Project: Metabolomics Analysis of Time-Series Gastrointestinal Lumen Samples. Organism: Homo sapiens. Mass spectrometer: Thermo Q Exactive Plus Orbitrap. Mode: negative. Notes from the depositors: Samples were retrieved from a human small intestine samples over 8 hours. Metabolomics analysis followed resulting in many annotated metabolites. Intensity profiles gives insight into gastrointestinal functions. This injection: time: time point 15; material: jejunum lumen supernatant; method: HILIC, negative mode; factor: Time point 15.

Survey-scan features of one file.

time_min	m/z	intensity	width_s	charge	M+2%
8.89	491.180	3.1e5	3	1	-
8.89	107.086	2.7e5	3	1	-
8.89	130.046	2.4e5	3	-	-
8.89	102.054	2.4e5	3	1	-
8.89	132.059	1.3e5	3	-	-
8.89	258.181	1.2e5	4	1	-
8.89	505.171	1.0e5	3	1	-
8.89	128.034	3.1e5	3	1	-
8.89	321.118	3.1e5	3	1	-
8.89	323.130	2.7e5	3	1	-
8.89	191.018	2.3e5	6	-	-
8.89	318.099	2.3e5	3	1	-
8.89	289.992	2.2e5	4	-	-
8.89	503.158	2.2e5	3	1	-
8.89	519.240	1.8e5	3	1	-
8.89	281.087	1.3e5	20	-	-
8.89	320.111	1.3e5	3	-	-
8.89	302.135	1.3e5	9	1	-
8.89	488.161	1.3e5	3	1	-
8.89	390.869	1.0e5	46	1	-
8.89	292.004	9.7e4	4	-	-
8.89	343.100	9.5e4	3	-	-
8.89	116.024	8.8e4	24	-	-
8.89	345.112	8.3e4	3	-	-
8.89	500.139	7.7e4	3	-	-
8.89	340.081	7.2e4	3	-	-
8.90	323.097	3.2e5	5	1	-
8.90	345.177	1.2e5	2	1	-
8.90	286.973	8.2e4	3	-	-
8.91	100.932	2.4e5	15	-	-
8.91	131.033	9.3e4	10	-	-
8.91	314.098	8.8e4	4	-	-
8.91	375.150	7.2e4	2	-	-
8.91	107.086	1.7e5	2	-	-
8.92	199.071	7.5e4	2	-	-
8.92	332.145	1.5e5	3	1	-
8.92	239.064	7.6e4	2	-	-
8.93	89.023	3.2e5	6	-	-
8.93	354.129	8.3e4	3	-	-
8.94	547.236	3.3e5	3	1	-
8.94	549.252	1.5e5	3	1	-
8.94	65.013	1.1e5	19	-	-
8.95	145.060	1.9e5	4	1	-
8.95	243.059	1.1e5	3	-	-
8.95	267.145	8.2e4	3	-	-
8.95	174.087	3.3e5	3	1	-
8.95	131.081	2.1e5	3	-	-
8.95	132.866	2.0e5	2	-	-
8.95	227.114	1.2e5	4	1	-
8.96	61.987	9.7e4	18	-	-
8.97	215.032	6.0e5	3	1	30
8.97	553.225	4.2e5	3	1	6
8.97	290.135	1.3e5	3	1	-
8.97	214.047	1.1e5	2	-	-
8.97	487.102	1.0e5	2	1	-
8.97	105.018	9.3e4	10	-	-
8.97	373.172	9.2e4	3	-	-
8.98	75.007	1.0e5	3	-	-
8.99	274.104	1.3e5	3	1	-
8.99	307.066	1.9e5	3	1	-
8.99	133.013	9.3e4	4	-	-
9.01	112.984	5.8e5	10	-	-
9.01	295.102	9.5e4	27	-	-
9.01	246.109	1.1e5	3	-	-
9.02	318.130	1.6e5	3	1	-
9.02	553.272	9.2e4	2	1	-
9.02	75.007	1.1e5	4	-	-
9.03	89.023	2.9e5	2	-	-
9.03	455.101	1.2e5	5	1	-
9.03	221.066	1.0e5	32	-	-
9.04	377.084	4.3e5	6	1	30
9.04	341.108	3.3e5	4	1	2
9.04	521.171	1.0e5	5	1	-
9.04	101.023	9.3e4	42	-	-
9.04	305.064	1.9e5	3	1	24
9.04	269.087	9.0e4	3	-	-
9.06	371.118	3.2e5	3	-	-
9.06	361.090	2.5e5	3	1	31
9.06	325.113	1.8e5	3	1	-
9.06	132.866	2.0e5	9	-	-
9.06	370.172	9.8e4	3	1	-
9.07	116.927	1.8e5	3	-	-
9.08	105.018	1.0e5	12	-	-
9.10	496.204	1.1e5	2	1	-
9.10	332.145	9.0e4	3	1	-
9.10	61.987	8.3e4	5	-	-
9.10	345.140	7.1e4	4	-	-
9.11	273.120	3.8e5	2	1	-
9.11	357.103	1.7e5	2	1	-
9.12	584.340	9.2e4	3	1	-
9.12	274.104	1.6e5	3	1	-
9.12	131.045	3.3e5	3	1	-
9.13	116.927	1.8e5	11	-	-
9.13	75.007	1.2e5	4	-	-
9.14	317.054	1.4e5	2	1	-
9.14	247.043	1.1e5	17	-	-
9.14	247.093	5.6e5	3	1	-
9.14	473.199	1.6e5	2	1	-
9.14	320.145	7.5e4	2	-	-
9.15	232.093	2.1e5	2	1	-
9.15	243.059	1.3e5	2	-	-
9.15	333.140	1.2e5	2	1	-
9.15	221.059	7.8e4	3	-	-
9.15	167.996	7.2e4	2	-	-
9.15	145.060	1.3e5	3	-	-
9.17	89.023	2.9e5	2	-	-
9.17	259.012	1.3e5	3	-	-
9.17	75.007	1.2e5	2	-	-
9.17	216.098	4.0e5	2	1	-
9.17	246.109	3.5e5	3	1	-
9.17	276.119	1.9e5	4	1	-
9.17	100.932	1.5e5	3	-	-
9.17	379.100	1.1e5	5	1	41
9.17	343.123	1.2e5	3	-	-
9.18	335.059	2.9e5	3	1	2
9.18	132.866	2.1e5	10	-	-
9.18	447.134	1.3e5	2	1	-
9.18	290.069	9.1e4	3	1	-
9.18	258.181	8.4e4	3	-	-
9.18	535.150	8.3e4	2	1	-
9.19	482.236	2.3e5	3	1	3
9.19	75.007	1.2e5	4	-	-
9.19	135.028	8.8e4	4	-	-
9.20	149.044	5.7e5	7	-	-
9.20	112.984	5.5e5	4	-	-
9.21	331.125	1.5e5	3	1	-
9.22	135.028	1.2e5	2	-	-
9.23	202.082	5.0e5	2	1	-
9.23	233.077	4.3e5	3	1	3
9.23	229.082	1.2e5	4	-	-
9.23	222.043	1.1e5	3	-	-
9.24	359.118	2.1e5	22	-	-
9.24	75.007	1.2e5	2	-	-
9.24	131.033	9.9e4	13	-	-
9.25	100.932	1.7e5	4	-	-
9.26	185.055	3.2e5	4	1	2
9.26	113.023	8.9e4	3	-	-
9.27	65.013	9.3e4	22	-	-
9.27	533.271	7.7e4	3	1	-
9.28	261.022	1.3e5	5	1	-
9.28	345.140	7.3e4	4	1	-
9.29	246.109	3.2e5	2	1	-
9.29	131.033	1.3e5	4	-	-
9.29	303.130	9.0e4	2	-	-
9.29	253.130	7.9e4	3	-	-
9.29	131.045	1.1e5	2	-	-
9.30	194.037	1.9e5	16	-	-
9.30	113.023	1.1e5	17	-	-
9.30	318.129	9.3e4	3	-	-
9.31	135.028	2.5e5	5	-	-
9.31	244.166	1.0e5	3	1	-
9.31	75.007	1.5e5	8	-	-
9.31	274.104	1.4e5	3	1	-
9.32	202.082	2.7e5	3	1	-
9.33	503.160	5.1e5	3	1	5
9.33	683.224	4.1e5	3	1	9
9.33	697.203	2.9e5	3	1	8
9.33	61.019	2.7e5	2	-	-
9.33	100.932	2.2e5	5	-	-
9.33	695.224	1.8e5	3	1	-
9.33	566.156	8.6e4	3	1	-
9.33	137.291	8.5e4	2	-	-
9.33	61.020	8.1e4	2	-	-
9.34	236.022	3.5e5	5	1	6
9.34	191.018	3.3e5	17	-	-
9.34	177.039	3.3e5	21	1	-
9.34	639.218	2.8e5	3	1	12
9.34	533.150	2.7e5	20	1	10
9.34	617.153	1.6e5	4	1	-
9.34	304.114	1.4e5	4	1	-
9.34	273.978	1.3e5	24	-	-
9.34	547.129	8.5e4	9	1	44
9.34	205.034	8.0e4	49	-	-
9.34	132.866	2.1e5	3	-	-
9.34	188.066	1.2e5	3	-	-
9.35	91.058	1.2e5	2	-	-
9.35	189.050	1.6e5	4	1	-
9.36	89.023	3.1e5	7	-	-
9.36	132.029	2.5e5	2	-	-
9.37	341.108	1.1e5	4	1	-
9.37	289.114	7.3e4	3	-	-
9.37	203.018	3.8e5	3	1	-
9.37	387.113	1.4e5	3	-	-
9.37	261.022	8.3e4	4	-	-
9.37	132.029	3.7e5	2	-	-
9.37	446.188	2.4e5	3	1	-
9.37	134.041	2.1e5	2	-	-
9.37	91.058	2.0e5	2	-	-
9.37	132.866	2.0e5	2	-	-
9.37	131.033	1.3e5	11	-	-
9.37	489.143	7.9e4	12	1	-
9.37	293.087	7.9e4	4	-	-
9.38	203.035	7.5e4	3	-	-
9.40	415.145	5.8e5	2	1	4
9.40	551.201	3.8e5	2	1	6
9.40	451.121	3.4e5	2	1	36
9.40	132.029	3.2e5	3	-	-
9.40	607.208	2.4e5	2	1	6
9.40	595.208	2.1e5	2	1	-
9.40	529.137	1.8e5	2	1	-
9.40	75.007	1.2e5	1	-	-
9.40	609.187	1.0e5	2	1	-
9.40	311.097	1.0e5	23	-	-
9.40	365.108	9.4e4	12	-	-
9.40	332.109	8.2e4	6	-	-
9.41	161.055	2.5e5	3	1	-
9.41	132.866	2.1e5	2	-	-
9.41	163.023	9.7e4	21	-	-
9.41	648.246	8.1e4	2	-	-
9.41	202.082	2.0e5	2	1	-
9.41	501.735	8.2e4	3	2	-
9.44	135.028	5.9e5	5	-	-
9.44	133.013	1.2e5	18	-	-
9.44	539.137	2.7e5	3	1	28
9.44	96.968	2.2e5	2	-	-
9.44	695.224	1.8e5	3	1	-
9.44	100.932	1.6e5	19	-	-
9.44	303.130	1.3e5	3	1	-
9.44	683.224	1.3e5	2	1	-
9.44	61.019	1.0e5	2	-	-
9.44	617.153	1.0e5	3	1	-
9.44	304.114	9.9e4	4	1	-
9.45	639.217	2.5e5	3	1	7
9.45	697.202	9.6e4	3	1	-
9.45	89.023	3.0e5	4	-	-
9.45	273.120	2.6e5	3	1	-
9.45	319.125	1.0e5	4	1	-
9.46	75.007	1.4e5	4	-	-
9.46	261.072	2.3e5	4	1	-
9.46	132.866	1.9e5	4	-	-
9.46	601.138	9.7e4	4	1	-
9.48	89.023	3.1e5	3	-	-
9.49	274.104	4.6e5	2	1	-
9.49	219.061	4.5e5	3	1	-
9.49	132.029	3.3e5	4	1	-
9.49	78.957	2.2e5	3	-	-
9.49	134.041	1.9e5	5	-	-
9.49	96.968	5.9e5	4	-	-
9.49	75.007	1.3e5	3	-	-
9.49	385.098	8.3e4	14	-	-
9.50	112.984	4.0e5	10	-	-
9.50	78.957	2.2e5	1	-	-
9.50	334.125	7.9e4	3	1	-
9.51	233.077	4.9e5	3	1	-
9.51	289.032	1.4e5	6	1	-
9.51	451.063	7.4e4	6	1	-
9.51	246.072	1.5e5	3	1	-
9.51	308.098	1.3e5	13	-	-
9.51	289.115	1.1e5	2	1	-
9.52	78.957	2.2e5	3	-	-
9.52	232.093	4.5e5	3	1	-
9.52	132.029	3.0e5	5	-	-
9.52	91.058	1.6e5	7	-	-
9.52	215.066	1.3e5	3	1	-
9.52	353.108	9.2e4	10	-	-
9.52	131.033	8.6e4	8	-	-
9.53	96.968	5.4e5	7	-	-
9.53	262.104	1.0e5	2	-	-
9.54	188.066	5.4e5	2	1	-
9.54	416.178	8.2e4	2	-	-
9.54	259.104	2.6e5	3	1	-
9.55	420.172	9.7e4	3	1	-
9.56	372.122	1.0e5	10	-	-
9.56	191.101	7.7e4	3	-	-
9.56	331.983	2.8e5	12	1	-
9.56	545.150	2.4e5	10	-	-
9.56	290.099	1.2e5	6	1	-
9.56	292.114	8.5e4	3	1	-
9.56	327.092	7.3e4	8	-	-
9.57	539.137	3.5e5	2	1	27
9.57	503.160	2.9e5	2	1	-
9.57	601.138	1.4e5	2	1	-
9.57	639.218	1.2e5	2	1	-
9.57	617.153	7.6e4	2	1	-
9.58	695.224	3.4e5	3	1	-
9.58	131.081	2.6e5	2	-	-
9.58	261.072	2.0e5	3	1	-
9.58	243.061	8.3e4	3	-	-
9.59	87.007	8.7e4	90	-	-
9.60	149.044	2.8e5	4	-	-
9.60	255.109	2.7e5	3	1	-
9.60	179.141	2.3e5	3	-	-
9.60	347.215	2.2e5	2	1	11
9.60	174.100	2.0e5	3	-	-
9.60	171.040	1.8e5	4	-	-
9.60	156.076	1.3e5	3	1	-
9.60	521.326	1.3e5	2	1	-
9.60	158.086	1.1e5	4	-	-
9.60	369.197	1.1e5	2	-	-
9.60	138.125	9.9e4	3	-	-
9.61	260.088	2.4e5	2	-	-
9.61	241.091	2.1e5	4	-	-
9.61	405.100	1.2e5	3	1	-
9.61	191.008	1.1e5	10	-	-
9.62	218.077	5.0e5	2	-	-
9.62	270.156	1.0e5	7	1	-
9.62	359.131	9.0e4	2	-	-
9.62	355.087	1.2e5	2	-	-
9.62	65.013	9.3e4	17	-	-
9.63	677.272	1.8e5	2	1	-
9.63	503.160	4.3e5	2	1	5
9.63	539.137	2.0e5	3	-	-
9.63	683.224	1.2e5	2	1	-
9.63	639.219	1.2e5	3	1	-
9.63	61.019	9.1e4	2	-	-
9.64	617.153	1.0e5	3	1	-
9.64	601.137	7.9e4	3	-	-
9.66	245.088	2.6e5	2	1	-
9.66	445.091	1.1e5	3	1	-
9.67	149.044	2.5e5	4	-	-
9.67	248.088	1.8e5	2	-	-
9.67	78.957	1.3e5	13	-	-
9.67	211.083	1.2e5	3	-	-
9.67	209.066	9.3e4	25	-	-
9.67	153.147	3.5e5	3	1	-
9.67	319.125	1.3e5	2	1	-
9.67	351.156	9.5e4	5	1	-
9.68	165.039	4.5e5	16	-	-
9.68	112.984	3.7e5	5	-	-
9.68	96.968	3.1e5	4	-	-
9.68	213.084	1.6e5	3	-	-
9.68	346.125	1.1e5	4	-	-
9.68	332.031	9.9e4	2	-	-
9.68	239.076	9.5e4	18	-	-
9.68	89.023	2.9e5	4	-	-
9.68	334.124	2.4e5	3	-	-
9.68	393.162	1.3e5	2	-	-
9.68	376.146	1.2e5	2	-	-
9.69	225.098	5.4e5	3	1	-
9.69	116.024	8.2e4	27	-	-
9.70	417.161	8.9e4	3	-	-
9.70	320.109	5.3e5	2	1	-
9.70	371.118	5.1e5	11	-	-
9.70	275.099	4.8e5	2	1	-
9.70	193.059	3.9e5	28	1	-
9.70	260.088	1.3e5	3	-	-
9.70	247.056	1.3e5	3	1	-
9.70	347.119	1.1e5	3	-	-
9.70	391.104	1.1e5	6	-	-
9.70	416.152	7.7e4	2	-	-
9.70	379.104	7.4e4	5	-	-
9.71	112.984	3.9e5	2	-	-
9.71	191.041	7.8e4	9	-	-
9.72	89.023	3.0e5	2	-	-
9.72	75.007	1.3e5	37	-	-
9.72	283.104	9.3e4	3	-	-
9.72	258.038	9.6e4	2	-	-
9.73	154.061	4.0e5	4	-	-
9.73	133.094	1.8e5	2	-	-
9.73	317.109	7.8e4	4	-	-
9.74	219.061	2.4e5	3	1	-
9.74	499.129	2.1e5	2	1	-
9.74	201.050	2.6e5	3	1	-
9.75	89.023	2.7e5	2	-	-
9.77	331.983	3.3e5	8	-	-
9.77	545.150	2.9e5	27	-	-
9.77	132.866	1.2e5	5	-	-
9.77	389.130	7.7e4	2	1	-
9.77	112.984	4.1e5	3	-	-
9.78	216.134	8.4e4	2	-	-
9.79	241.093	1.0e5	3	1	-
9.79	89.023	2.9e5	3	1	2
9.79	96.968	1.9e5	4	-	-
9.80	711.219	4.2e5	2	1	7
9.80	665.213	2.4e5	2	1	8
9.81	546.153	7.5e4	13	-	-
9.81	246.145	1.8e5	4	1	-
9.81	246.072	8.8e4	2	-	-
9.82	102.932	1.0e5	2	-	-
9.83	341.108	4.5e5	3	1	-
9.83	377.084	1.8e5	2	1	34
9.83	211.083	1.4e5	3	-	-
9.83	191.101	1.2e5	1	-	-
9.83	455.101	7.7e4	2	-	-
9.83	132.866	1.6e5	5	-	-
9.84	192.927	1.9e5	5	-	-
9.84	191.104	1.5e5	3	-	-
9.84	146.922	2.4e5	5	1	44
9.84	292.980	1.2e5	5	1	40
9.84	282.120	8.8e4	3	-	-
9.84	194.923	8.5e4	5	-	-
9.85	89.023	2.5e5	1	1	-
9.85	191.004	1.5e5	3	-	-
9.85	102.932	1.4e5	4	-	-
9.85	317.146	9.7e4	6	1	-
9.86	135.047	5.1e5	1	-	-
9.87	399.045	1.0e5	2	-	-
9.88	665.213	9.4e4	2	1	-
9.88	711.219	3.6e5	2	1	11
9.88	165.039	3.2e5	7	-	-
9.89	202.119	9.1e4	4	1	-
9.89	96.968	1.7e5	3	-	-
9.89	241.093	1.3e5	3	1	-
9.90	191.101	1.5e5	4	-	-
9.91	135.028	3.1e5	4	-	-
9.91	274.140	1.1e5	3	1	-
9.92	96.968	1.7e5	3	-	-
9.92	96.959	7.6e4	6	-	-
9.92	135.047	5.1e5	5	-	-
9.93	65.013	9.0e4	5	-	-
